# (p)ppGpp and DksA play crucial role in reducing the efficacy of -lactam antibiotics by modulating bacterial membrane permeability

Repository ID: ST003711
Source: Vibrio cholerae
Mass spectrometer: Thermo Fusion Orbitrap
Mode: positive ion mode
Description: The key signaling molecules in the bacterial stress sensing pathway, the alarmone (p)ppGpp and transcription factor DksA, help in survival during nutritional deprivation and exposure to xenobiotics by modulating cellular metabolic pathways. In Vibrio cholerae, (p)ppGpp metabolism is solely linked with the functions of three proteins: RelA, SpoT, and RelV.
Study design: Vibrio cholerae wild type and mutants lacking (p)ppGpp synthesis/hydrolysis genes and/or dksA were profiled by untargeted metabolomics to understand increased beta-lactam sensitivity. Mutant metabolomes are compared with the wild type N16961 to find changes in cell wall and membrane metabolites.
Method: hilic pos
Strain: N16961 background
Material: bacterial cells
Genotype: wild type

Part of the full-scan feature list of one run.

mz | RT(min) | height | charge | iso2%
162.1125 | 5.62 | 3.9e4 | - | -
176.0085 | 5.62 | 3.4e4 | - | -
227.2230 | 5.62 | 3.2e4 | - | -
265.9149 | 5.62 | 2.4e4 | - | -
306.9956 | 5.62 | 2.3e4 | - | -
396.9022 | 5.62 | 2.2e4 | - | -
338.9815 | 5.62 | 2.1e4 | - | -
220.1544 | 5.62 | 1.7e4 | - | -
127.0867 | 5.62 | 1.1e4 | - | -
301.0256 | 5.62 | 1.1e4 | - | -
324.7115 | 5.62 | 1.1e4 | - | -
268.8314 | 5.62 | 9.8e3 | - | -
158.1652 | 5.62 | 8.5e3 | - | -
490.5480 | 5.62 | 7.1e3 | - | -
133.0860 | 5.62 | 6.7e3 | - | -
537.1660 | 5.62 | 6.7e3 | - | -
159.1129 | 5.65 | 4.8e4 | - | -
204.1594 | 5.65 | 2.5e4 | - | -
98.9755 | 5.65 | 2.3e4 | - | -
314.9880 | 5.65 | 1.9e4 | - | -
174.1489 | 5.65 | 1.8e4 | - | -
200.9966 | 5.65 | 1.5e4 | - | -
220.9414 | 5.65 | 1.4e4 | - | -
692.5126 | 5.65 | 9.0e3 | - | -
217.1071 | 5.65 | 8.6e3 | - | -
213.9345 | 5.65 | 8.4e3 | - | -
320.2877 | 5.65 | 7.8e3 | - | -
509.7130 | 5.65 | 7.3e3 | - | -
143.9948 | 5.65 | 7.1e3 | - | -
284.2949 | 5.65 | 7.0e3 | - | -
206.9666 | 5.68 | 8.8e4 | - | -
334.8291 | 5.68 | 8.0e4 | - | -
296.8732 | 5.68 | 6.7e4 | - | -
318.8551 | 5.68 | 6.1e4 | - | -
244.9226 | 5.68 | 5.8e4 | - | -
203.1390 | 5.68 | 5.5e4 | - | -
336.8266 | 5.68 | 4.9e4 | - | -
224.9387 | 5.68 | 4.1e4 | - | -
406.9180 | 5.68 | 4.1e4 | - | -
280.8992 | 5.68 | 4.1e4 | - | -
408.7617 | 5.68 | 3.7e4 | - | -
410.7591 | 5.68 | 3.6e4 | - | -
482.8298 | 5.68 | 3.6e4 | - | -
394.7851 | 5.68 | 3.4e4 | - | -
392.7877 | 5.68 | 3.2e4 | - | -
390.9442 | 5.68 | 3.0e4 | - | -
298.8706 | 5.68 | 3.0e4 | - | -
444.8739 | 5.68 | 2.8e4 | - | -
320.8527 | 5.68 | 2.8e4 | - | -
468.7176 | 5.68 | 2.6e4 | - | -
466.7202 | 5.68 | 2.5e4 | - | -
484.6915 | 5.68 | 2.4e4 | - | -
542.6502 | 5.68 | 2.0e4 | - | -
302.8812 | 5.68 | 2.0e4 | - | -
482.6942 | 5.68 | 2.0e4 | - | -
262.8946 | 5.68 | 2.0e4 | - | -
323.8922 | 5.68 | 1.8e4 | - | -
558.6242 | 5.68 | 1.7e4 | - | -
220.9016 | 5.68 | 1.6e4 | - | -
262.2013 | 5.68 | 1.5e4 | - | -
544.6473 | 5.68 | 1.5e4 | - | -
486.6892 | 5.68 | 1.4e4 | - | -
560.6212 | 5.68 | 1.4e4 | - | -
376.8137 | 5.68 | 1.3e4 | - | -
412.7566 | 5.68 | 1.3e4 | - | -
107.0704 | 5.68 | 1.1e4 | - | -
338.8246 | 5.68 | 1.0e4 | - | -
452.7435 | 5.68 | 9.8e3 | - | -
124.9227 | 5.68 | 8.3e3 | - | -
141.1387 | 5.68 | 7.9e3 | - | -
264.1806 | 5.68 | 6.5e3 | - | -
201.0264 | 5.68 | 6.3e3 | - | -
228.1707 | 5.71 | 6.6e4 | - | -
122.9246 | 5.71 | 5.8e4 | - | -
196.9524 | 5.71 | 4.7e4 | - | -
213.2074 | 5.71 | 4.3e4 | - | -
127.0503 | 5.71 | 4.3e4 | - | -
158.0925 | 5.71 | 2.5e4 | - | -
142.0350 | 5.71 | 2.4e4 | - | -
470.7150 | 5.71 | 1.4e4 | - | -
378.8110 | 5.71 | 1.1e4 | - | -
220.0638 | 5.71 | 1.1e4 | - | -
526.6765 | 5.71 | 1.1e4 | - | -
141.1638 | 5.71 | 1.0e4 | - | -
540.6528 | 5.71 | 1.0e4 | - | -
175.1078 | 5.71 | 9.9e3 | - | -
450.7462 | 5.71 | 9.4e3 | - | -
112.9785 | 5.71 | 9.2e3 | - | -
618.5802 | 5.71 | 8.6e3 | - | -
216.2201 | 5.71 | 8.3e3 | - | -
299.0140 | 5.71 | 7.4e3 | - | -
359.9836 | 5.71 | 5.9e3 | - | -
129.1387 | 5.74 | 3.9e4 | - | -
199.0012 | 5.74 | 3.3e4 | - | -
199.0390 | 5.74 | 1.3e4 | - | -
184.0455 | 5.74 | 1.3e4 | - | -
316.9204 | 5.74 | 1.3e4 | - | -
154.0050 | 5.74 | 1.3e4 | - | -
204.2202 | 5.74 | 1.3e4 | - | -
183.0615 | 5.74 | 1.2e4 | - | -
145.0972 | 5.74 | 1.1e4 | - | -
141.0660 | 5.74 | 1.1e4 | - | -
246.8405 | 5.74 | 1.0e4 | - | -
111.0918 | 5.74 | 7.7e3 | - | -
211.1918 | 5.74 | 7.4e3 | - | -
147.1686 | 5.74 | 6.9e3 | - | -
207.1592 | 5.74 | 6.8e3 | - | -
200.0230 | 5.77 | 9.0e4 | - | -
158.0125 | 5.77 | 8.3e4 | - | -
206.0482 | 5.77 | 6.5e4 | - | -
262.9719 | 5.77 | 5.0e4 | - | -
534.2771 | 5.77 | 4.8e4 | 1 | -
120.9663 | 5.77 | 4.6e4 | - | -
300.9278 | 5.77 | 3.7e4 | - | -
242.7948 | 5.77 | 2.0e4 | - | -
201.1234 | 5.77 | 1.7e4 | - | -
124.0244 | 5.77 | 1.6e4 | - | -
278.9555 | 5.77 | 1.4e4 | - | -
280.0967 | 5.77 | 1.3e4 | - | -
270.8849 | 5.77 | 1.1e4 | - | -
228.8180 | 5.77 | 1.1e4 | - | -
445.1202 | 5.77 | 8.8e3 | - | -
224.7932 | 5.77 | 8.2e3 | - | -
204.9276 | 5.77 | 8.0e3 | - | -
365.7072 | 5.77 | 8.0e3 | - | -
270.8287 | 5.77 | 7.7e3 | - | -
388.9206 | 5.77 | 7.2e3 | - | -
296.9276 | 5.77 | 7.0e3 | - | -
180.1595 | 5.77 | 7.0e3 | - | -
318.8787 | 5.77 | 6.2e3 | - | -
144.1384 | 5.77 | 6.0e3 | - | -
294.9294 | 5.80 | 3.6e4 | - | -
199.1917 | 5.80 | 2.6e4 | - | -
112.1122 | 5.80 | 1.9e4 | - | -
180.9784 | 5.80 | 1.7e4 | - | -
332.8943 | 5.80 | 1.4e4 | - | -
226.8208 | 5.80 | 1.3e4 | - | -
380.6724 | 5.80 | 1.1e4 | - | -
620.4415 | 5.80 | 1.1e4 | - | -
572.2331 | 5.80 | 1.0e4 | - | -
437.6424 | 5.80 | 8.2e3 | - | -
374.6859 | 5.80 | 8.0e3 | - | -
155.1179 | 5.80 | 7.9e3 | - | -
231.2180 | 5.80 | 7.8e3 | - | -
244.2496 | 5.80 | 7.4e3 | - | -
116.1071 | 5.80 | 7.1e3 | - | -
372.6586 | 5.80 | 6.8e3 | - | -
191.8871 | 5.80 | 6.8e3 | - | -
306.2428 | 5.80 | 6.8e3 | - | -
141.1023 | 5.80 | 6.7e3 | - | -
236.1493 | 5.83 | 7.1e4 | - | -
127.1231 | 5.83 | 4.2e4 | - | -
178.8735 | 5.83 | 3.6e4 | - | -
209.1285 | 5.83 | 3.4e4 | - | -
362.1923 | 5.83 | 2.3e4 | - | -
274.1052 | 5.83 | 1.9e4 | - | -
246.9382 | 5.83 | 1.6e4 | - | -
244.7920 | 5.83 | 1.6e4 | - | -
278.9518 | 5.83 | 1.4e4 | - | -
168.8622 | 5.83 | 1.3e4 | - | -
300.7534 | 5.83 | 1.3e4 | - | -
202.9693 | 5.83 | 1.3e4 | - | -
302.7507 | 5.83 | 1.2e4 | - | -
323.0988 | 5.83 | 1.1e4 | - | -
144.9275 | 5.83 | 1.0e4 | - | -
308.7666 | 5.83 | 9.0e3 | - | -
268.8314 | 5.83 | 8.9e3 | - | -
224.9562 | 5.83 | 8.8e3 | - | -
354.0789 | 5.83 | 8.5e3 | - | -
117.1136 | 5.83 | 8.5e3 | - | -
310.7639 | 5.83 | 7.7e3 | - | -
384.6964 | 5.83 | 7.4e3 | - | -
400.6706 | 5.83 | 7.3e3 | - | -
526.5410 | 5.83 | 6.4e3 | - | -
320.7223 | 5.83 | 6.2e3 | - | -
132.1496 | 5.83 | 6.0e3 | - | -
306.7401 | 5.83 | 6.0e3 | - | -
286.2378 | 5.83 | 6.0e3 | - | -
216.2264 | 5.86 | 4.9e4 | - | -
262.9121 | 5.86 | 2.3e4 | - | -
104.9924 | 5.86 | 2.1e4 | - | -
332.1817 | 5.86 | 1.3e4 | - | -
318.7248 | 5.86 | 1.2e4 | - | -
208.1332 | 5.86 | 1.1e4 | - | -
260.1857 | 5.86 | 1.1e4 | - | -
361.7123 | 5.86 | 1.1e4 | - | -
320.8710 | 5.86 | 1.1e4 | - | -
326.7380 | 5.86 | 9.1e3 | - | -
338.8422 | 5.86 | 8.5e3 | - | -
324.7405 | 5.86 | 8.3e3 | - | -
158.9965 | 5.86 | 7.5e3 | - | -
376.6835 | 5.86 | 7.4e3 | - | -
160.9014 | 5.89 | 7.1e4 | - | -
251.9672 | 5.89 | 3.1e4 | - | -
207.0976 | 5.89 | 2.8e4 | - | -
178.9507 | 5.89 | 1.3e4 | - | -
235.9932 | 5.89 | 1.1e4 | - | -
316.7274 | 5.89 | 1.1e4 | - | -
250.8079 | 5.89 | 9.1e3 | - | -
142.0863 | 5.89 | 8.2e3 | - | -
101.0962 | 5.89 | 6.3e3 | - | -
152.8883 | 5.89 | 6.2e3 | - | -
786.1644 | 5.92 | 9.3e4 | - | -
161.0921 | 5.92 | 8.6e4 | - | -
261.1446 | 5.92 | 5.7e4 | - | -
223.1190 | 5.92 | 4.6e4 | - | -
275.1602 | 5.92 | 3.9e4 | - | -
348.1766 | 5.92 | 2.5e4 | - | -
85.0762 | 5.92 | 1.8e4 | - | -
96.9279 | 5.92 | 1.7e4 | - | -
269.1496 | 5.92 | 1.3e4 | - | -
191.1027 | 5.92 | 1.3e4 | - | -
162.8995 | 5.92 | 1.2e4 | - | -
289.2375 | 5.92 | 6.6e3 | - | -
357.0084 | 5.95 | 8.6e4 | 1 | 62
248.8965 | 5.95 | 7.4e4 | - | -
318.1660 | 5.95 | 6.7e4 | - | -
232.9225 | 5.95 | 5.8e4 | - | -
392.9674 | 5.95 | 5.4e4 | - | -
139.0979 | 5.95 | 5.1e4 | - | -
810.1330 | 5.95 | 4.9e4 | - | -
394.9645 | 5.95 | 4.0e4 | - | -
390.9882 | 5.95 | 3.0e4 | - | -
430.9233 | 5.95 | 2.7e4 | - | -
392.9851 | 5.95 | 2.5e4 | - | -
396.9631 | 5.95 | 2.2e4 | - | -
78.9558 | 5.95 | 2.0e4 | - | -
203.1390 | 5.95 | 1.9e4 | - | -
255.1338 | 5.95 | 1.4e4 | - | -
259.1653 | 5.98 | 5.8e4 | - | -
194.9666 | 5.98 | 5.2e4 | - | -
306.9617 | 5.98 | 3.2e4 | - | -
768.1225 | 5.98 | 2.6e4 | - | -
334.1609 | 5.98 | 1.6e4 | - | -
420.3191 | 5.98 | 1.4e4 | - | -
344.0912 | 5.98 | 1.2e4 | - | -
71.0857 | 5.98 | 9.5e3 | - | -
276.1078 | 6.01 | 9.3e4 | - | -
220.0816 | 6.01 | 6.5e4 | - | -
673.9466 | 6.01 | 4.7e4 | - | -
756.0221 | 6.01 | 4.5e4 | - | -
193.0819 | 6.01 | 4.3e4 | - | -
470.0473 | 6.01 | 4.0e4 | - | -
262.0922 | 6.04 | 8.3e4 | - | -
620.0169 | 6.04 | 7.9e4 | - | -
827.1634 | 6.04 | 7.2e4 | - | -
625.1155 | 6.04 | 6.8e4 | - | -
630.0710 | 6.04 | 6.2e4 | - | -
377.0335 | 6.04 | 5.5e4 | - | -
258.0375 | 6.04 | 5.4e4 | - | -
231.0993 | 6.04 | 4.7e4 | - | -
192.0243 | 6.04 | 4.0e4 | - | -
323.0640 | 6.04 | 3.2e4 | - | -
469.2771 | 6.04 | 2.9e4 | - | -
138.0550 | 6.04 | 2.6e4 | - | -
376.1018 | 6.04 | 2.3e4 | - | -
361.0198 | 6.04 | 2.2e4 | - | -
222.1125 | 6.04 | 1.4e4 | - | -
264.2534 | 6.04 | 1.3e4 | - | -
276.2534 | 6.04 | 1.0e4 | - | -
355.0514 | 6.07 | 8.5e4 | - | -
148.0770 | 6.07 | 7.7e4 | - | -
286.0324 | 6.07 | 7.2e4 | - | -
686.2286 | 6.07 | 6.2e4 | - | -
189.1234 | 6.07 | 6.1e4 | - | -
308.0911 | 6.07 | 6.1e4 | - | -
480.1136 | 6.07 | 5.8e4 | - | -
333.0606 | 6.07 | 5.4e4 | - | -
148.0970 | 6.07 | 5.3e4 | - | -
590.0898 | 6.07 | 4.8e4 | - | -
147.9546 | 6.07 | 4.7e4 | - | -
381.1657 | 6.07 | 4.3e4 | - | -
313.0909 | 6.07 | 4.0e4 | - | -
500.0579 | 6.07 | 4.0e4 | - | -
227.0339 | 6.07 | 3.9e4 | - | -
192.1594 | 6.07 | 3.0e4 | - | -
398.2036 | 6.07 | 2.8e4 | - | -
530.0686 | 6.07 | 2.4e4 | - | -
559.0950 | 6.07 | 2.4e4 | - | -
176.0922 | 6.07 | 2.3e4 | - | -
173.5418 | 6.07 | 2.2e4 | - | -
345.2690 | 6.07 | 2.0e4 | - | -
305.2687 | 6.07 | 2.0e4 | - | -
339.0777 | 6.07 | 1.5e4 | - | -
267.1339 | 6.07 | 1.3e4 | - | -
132.0656 | 6.07 | 1.3e4 | - | -
251.2046 | 6.07 | 1.2e4 | - | -
259.2128 | 6.07 | 1.1e4 | - | -
108.0809 | 6.07 | 9.5e3 | - | -
114.0663 | 6.07 | 8.7e3 | - | -
200.1757 | 6.09 | 7.2e4 | - | -
457.1120 | 6.09 | 6.6e4 | - | -
287.0640 | 6.09 | 6.1e4 | - | -
132.0769 | 6.09 | 5.3e4 | - | -
187.1077 | 6.09 | 3.9e4 | - | -
131.0469 | 6.09 | 3.9e4 | - | -
285.1446 | 6.09 | 3.8e4 | - | -
158.9125 | 6.09 | 3.8e4 | - | -
85.0285 | 6.09 | 3.7e4 | - | -
292.1028 | 6.09 | 3.7e4 | - | -
691.1025 | 6.09 | 3.6e4 | - | -
284.1343 | 6.09 | 3.4e4 | - | -
146.0812 | 6.09 | 3.3e4 | - | -
117.0659 | 6.09 | 3.3e4 | - | -
134.0812 | 6.09 | 3.1e4 | - | -
176.8845 | 6.09 | 2.8e4 | - | -
712.2443 | 6.09 | 2.8e4 | - | -
169.1336 | 6.09 | 2.0e4 | - | -
180.0767 | 6.09 | 1.9e4 | - | -
115.0503 | 6.09 | 1.6e4 | - | -
487.2190 | 6.09 | 1.5e4 | - | -
112.0758 | 6.09 | 1.5e4 | - | -
252.1806 | 6.09 | 1.3e4 | - | -
354.2851 | 6.09 | 1.3e4 | - | -
339.2392 | 6.12 | 8.2e4 | - | -
405.0096 | 6.12 | 8.1e4 | - | -
310.8098 | 6.12 | 7.4e4 | - | -
455.2250 | 6.12 | 6.2e4 | - | -
213.1234 | 6.12 | 6.1e4 | - | -
159.0765 | 6.12 | 5.5e4 | - | -
300.0592 | 6.12 | 5.0e4 | - | -
422.0361 | 6.12 | 4.6e4 | - | -
315.1088 | 6.12 | 3.8e4 | - | -
370.0314 | 6.12 | 3.5e4 | - | -
134.0449 | 6.12 | 3.5e4 | - | -
203.0811 | 6.12 | 3.4e4 | - | -
131.1179 | 6.12 | 3.0e4 | - | -
285.0983 | 6.12 | 2.6e4 | - | -
576.0743 | 6.12 | 2.4e4 | - | -
139.1481 | 6.12 | 1.6e4 | - | -
304.1503 | 6.12 | 1.5e4 | - | -
144.9822 | 6.12 | 1.3e4 | - | -
452.3220 | 6.12 | 9.8e3 | - | -
99.0554 | 6.12 | 9.6e3 | - | -
472.0964 | 6.15 | 8.4e4 | - | -
689.1217 | 6.15 | 8.3e4 | - | -
249.1082 | 6.15 | 8.1e4 | - | -
365.1055 | 6.15 | 7.4e4 | - | -
483.9936 | 6.15 | 7.0e4 | - | -
314.0749 | 6.15 | 6.6e4 | - | -
276.1191 | 6.15 | 5.5e4 | - | -
130.0863 | 6.15 | 5.1e4 | - | -
658.0558 | 6.15 | 3.6e4 | - | -
194.1022 | 6.15 | 3.2e4 | - | -
331.0537 | 6.15 | 2.9e4 | - | -
480.1285 | 6.15 | 2.7e4 | - | -
593.0177 | 6.15 | 1.6e4 | - | -
129.0659 | 6.18 | 8.0e4 | - | -
217.0819 | 6.18 | 7.8e4 | - | -
558.0400 | 6.18 | 7.6e4 | - | -
349.0675 | 6.18 | 7.5e4 | - | -
173.0921 | 6.18 | 6.9e4 | - | -
230.1499 | 6.18 | 6.3e4 | - | -
277.1030 | 6.18 | 6.3e4 | - | -
266.0884 | 6.18 | 6.0e4 | - | -
695.1335 | 6.18 | 6.0e4 | - | -
246.9171 | 6.18 | 5.7e4 | - | -
362.9990 | 6.18 | 4.8e4 | - | -
408.0083 | 6.18 | 4.8e4 | - | -
621.8418 | 6.18 | 4.7e4 | 2 | -
210.9768 | 6.18 | 3.1e4 | - | -
556.0247 | 6.18 | 3.0e4 | - | -
315.0590 | 6.18 | 3.0e4 | - | -
246.1098 | 6.18 | 2.9e4 | - | -
710.0622 | 6.18 | 2.4e4 | - | -
230.9431 | 6.18 | 2.0e4 | - | -
178.0355 | 6.18 | 1.7e4 | - | -
248.0911 | 6.18 | 1.6e4 | - | -
347.0251 | 6.18 | 1.6e4 | - | -
195.0029 | 6.18 | 1.5e4 | - | -
297.2173 | 6.18 | 1.5e4 | - | -
382.1714 | 6.18 | 1.2e4 | - | -
219.0975 | 6.21 | 8.1e4 | - | -
484.1167 | 6.21 | 7.8e4 | - | -
184.1444 | 6.21 | 6.9e4 | - | -
331.0449 | 6.21 | 4.9e4 | - | -
232.9587 | 6.21 | 4.8e4 | - | -
76.0395 | 6.21 | 4.6e4 | - | -
400.9549 | 6.21 | 4.4e4 | - | -
336.1402 | 6.21 | 3.8e4 | - | -
164.0567 | 6.21 | 3.6e4 | - | -
231.0995 | 6.21 | 3.4e4 | - | -
595.9959 | 6.21 | 3.4e4 | - | -
137.0588 | 6.21 | 3.1e4 | - | -
286.8886 | 6.21 | 3.0e4 | - | -
186.0761 | 6.21 | 3.0e4 | - | -
342.0698 | 6.21 | 2.4e4 | - | -
522.0722 | 6.21 | 2.2e4 | - | -
288.2030 | 6.21 | 2.2e4 | - | -
97.0285 | 6.21 | 2.2e4 | - | -
257.0534 | 6.21 | 1.9e4 | - | -
616.0457 | 6.21 | 1.6e4 | - | -
285.1193 | 6.21 | 1.6e4 | - | -
633.9489 | 6.21 | 1.6e4 | - | -
231.0265 | 6.21 | 1.6e4 | - | -
384.9810 | 6.21 | 1.6e4 | - | -
158.0812 | 6.21 | 1.4e4 | - | -
340.0195 | 6.24 | 7.4e4 | - | -
464.0813 | 6.24 | 4.7e4 | - | -
271.0690 | 6.24 | 4.4e4 | - | -
